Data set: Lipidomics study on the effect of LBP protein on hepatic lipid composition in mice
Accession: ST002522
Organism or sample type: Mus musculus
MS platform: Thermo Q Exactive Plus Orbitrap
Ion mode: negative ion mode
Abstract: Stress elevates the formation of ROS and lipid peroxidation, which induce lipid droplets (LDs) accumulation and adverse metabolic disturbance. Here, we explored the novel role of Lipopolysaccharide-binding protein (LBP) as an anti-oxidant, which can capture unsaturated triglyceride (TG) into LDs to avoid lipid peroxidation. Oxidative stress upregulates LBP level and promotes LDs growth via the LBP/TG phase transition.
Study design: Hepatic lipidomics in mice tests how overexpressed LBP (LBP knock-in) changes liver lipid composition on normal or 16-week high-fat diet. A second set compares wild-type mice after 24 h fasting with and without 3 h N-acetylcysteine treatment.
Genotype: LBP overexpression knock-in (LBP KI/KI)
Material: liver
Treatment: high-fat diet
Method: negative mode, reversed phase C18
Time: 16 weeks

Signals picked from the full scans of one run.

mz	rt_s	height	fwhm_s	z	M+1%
370.884	976	3.6e4	17	-	-
1427.987	977	2.3e5	7	1	89
500.823	977	1.3e5	8	-	-
1401.971	977	1.2e5	7	1	91
313.863	977	9.8e4	9	-	-
1423.949	977	4.9e4	6	1	79
317.963	977	4.1e4	93	-	-
1476.985	977	3.8e4	6	-	-
333.133	979	2.4e5	158	-	-
805.619	979	1.7e5	27	1	65
264.765	979	1.6e5	8	-	-
1455.004	979	1.1e5	11	-	-
358.698	979	7.8e4	7	-	-
1480.013	979	7.2e4	7	1	97
215.063	979	5.4e4	8	-	-
228.901	979	4.4e4	59	-	-
714.839	979	4.1e4	6	-	-
379.707	979	3.5e4	8	-	-
571.866	979	3.5e4	8	-	-
275.148	980	4.3e4	65	-	-
341.194	980	3.7e4	47	-	-
436.892	981	4.2e4	19	-	-
300.918	981	3.5e4	37	-	-
253.953	983	3.8e4	86	-	-
253.215	983	3.7e4	12	-	-
443.067	984	7.0e4	6	-	-
323.104	984	5.8e4	41	-	-
203.008	984	3.8e4	66	-	-
297.169	986	5.1e4	79	-	-
249.148	986	4.4e4	62	-	-
215.027	986	3.8e4	19	-	-
225.075	987	3.7e4	172	-	-
223.026	988	1.8e5	6	-	-
344.133	988	1.3e5	84	1	22
491.356	988	1.1e5	164	-	-
230.047	988	9.9e4	12	-	-
239.058	988	7.8e4	19	-	-
223.096	988	3.9e4	32	-	-
243.060	988	3.9e4	25	-	-
306.092	988	3.9e4	10	-	-
